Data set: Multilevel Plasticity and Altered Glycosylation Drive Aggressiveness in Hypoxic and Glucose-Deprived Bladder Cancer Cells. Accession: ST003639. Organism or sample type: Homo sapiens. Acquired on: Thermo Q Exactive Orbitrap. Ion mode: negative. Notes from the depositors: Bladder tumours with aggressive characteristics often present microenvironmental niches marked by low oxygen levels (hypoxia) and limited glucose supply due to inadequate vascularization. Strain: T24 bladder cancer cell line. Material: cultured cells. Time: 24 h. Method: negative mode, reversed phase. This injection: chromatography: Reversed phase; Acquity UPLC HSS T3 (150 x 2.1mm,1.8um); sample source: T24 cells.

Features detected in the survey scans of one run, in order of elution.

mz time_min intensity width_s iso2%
170.8329 0.65 6.8e5 5 -
134.8646 0.70 5.3e6 8 -
132.8671 0.70 5.2e6 8 -
226.9663 0.70 4.6e6 4 -
146.9653 0.70 2.8e6 4 -
242.9441 0.70 1.8e6 4 -
136.8624 0.70 1.5e6 4 -
145.0976 0.70 1.0e6 5 -
180.9728 0.72 7.8e6 5 -
129.9750 0.72 2.9e6 5 -
258.9166 0.72 1.2e6 5 -
112.9847 0.74 5.2e7 5 -
322.9052 0.74 1.5e7 4 -
186.9292 0.76 5.4e7 5 -
254.9175 0.76 3.1e7 4 -
328.8617 0.76 2.4e7 4 -
118.9411 0.76 1.5e7 4 -
344.8356 0.76 4.7e6 4 -
232.9352 0.76 3.4e6 5 -
188.9250 0.76 2.2e6 4 -
202.9033 0.76 1.8e6 4 -
188.9333 0.76 7.8e5 4 -
96.9589 0.78 4.7e8 5 4
164.9470 0.78 4.5e7 6 5
238.8917 0.78 4.3e7 6 -
260.8740 0.78 2.9e7 5 -
380.8237 0.78 1.7e7 5 -
402.8057 0.78 1.3e7 4 -
284.8977 0.78 4.0e6 5 -
500.7727 0.78 4.0e6 5 -
276.8480 0.78 3.9e6 5 -
97.9581 0.78 3.6e6 5 -
396.7978 0.78 3.2e6 5 -
664.6876 0.78 2.7e6 4 -
418.7798 0.78 2.7e6 4 -
262.8698 0.78 2.5e6 5 -
382.8190 0.78 2.1e6 6 -
338.8171 0.78 9.2e5 6 -
180.9190 0.78 9.1e5 49 -
239.8912 0.78 7.5e5 5 -
240.8961 0.78 7.4e5 7 -
412.7608 0.78 6.6e5 4 -
358.8417 0.80 1.4e7 5 -
240.8876 0.80 3.8e6 6 -
478.7894 0.80 3.2e6 3 -
254.8659 0.80 2.6e6 6 -
374.8160 0.80 2.0e6 5 -
225.0618 0.80 1.9e6 5 -
360.8372 0.80 1.6e6 5 -
315.8272 0.80 1.4e6 6 -
389.7711 0.80 1.3e6 5 -
287.8323 0.80 9.4e5 3 -
213.8876 0.80 8.6e5 6 -
494.7653 0.80 7.9e5 3 -
300.8716 0.80 7.4e5 5 -
509.7198 0.80 7.2e5 3 -
96.9592 0.82 1.2e9 8 2
194.9273 0.82 4.4e8 8 -
216.9095 0.82 2.4e8 8 9
336.8599 0.82 4.7e7 10 -
196.9230 0.82 4.0e7 8 -
154.9181 0.82 2.7e7 5 -
456.8088 0.82 1.3e7 10 -
232.8836 0.82 1.1e7 7 -
146.0452 0.82 9.7e6 5 -
156.9151 0.82 8.8e6 6 -
338.8552 0.82 6.5e6 10 -
274.8688 0.82 6.4e6 5 -
576.7587 0.82 5.0e6 10 -
352.8337 0.82 4.6e6 10 -
217.9089 0.82 3.3e6 10 -
276.8655 0.82 2.6e6 5 -
238.9009 0.82 2.3e6 5 -
472.7842 0.82 2.2e6 11 -
265.9959 0.82 2.1e6 6 -
259.0135 0.82 1.6e6 7 -
338.8644 0.82 1.5e6 7 -
176.9002 0.82 1.1e6 8 -
280.0269 0.82 1.0e6 6 -
234.8805 0.82 9.6e5 7 -
198.9186 0.82 9.2e5 7 -
128.0345 0.82 8.3e5 15 -
296.8506 0.82 7.9e5 3 -
132.9455 0.84 3.8e6 6 -
78.9579 0.84 2.1e6 17 -
80.9737 0.84 1.3e6 12 -
134.9425 0.84 1.2e6 6 -
215.0330 0.84 1.2e6 5 -
198.9081 0.84 1.0e6 10 -
176.9356 0.84 9.7e5 5 -
343.9957 0.84 9.0e5 5 -
214.8746 0.84 7.1e5 5 -
243.0279 0.86 3.1e6 11 -
346.0567 0.86 1.6e6 4 -
98.9547 0.88 3.0e7 6 -
110.9748 0.88 1.8e7 9 -
124.9905 0.88 1.8e7 4 -
224.8663 0.88 1.2e7 5 -
314.8778 0.88 9.4e6 8 -
256.8388 0.88 7.1e6 4 -
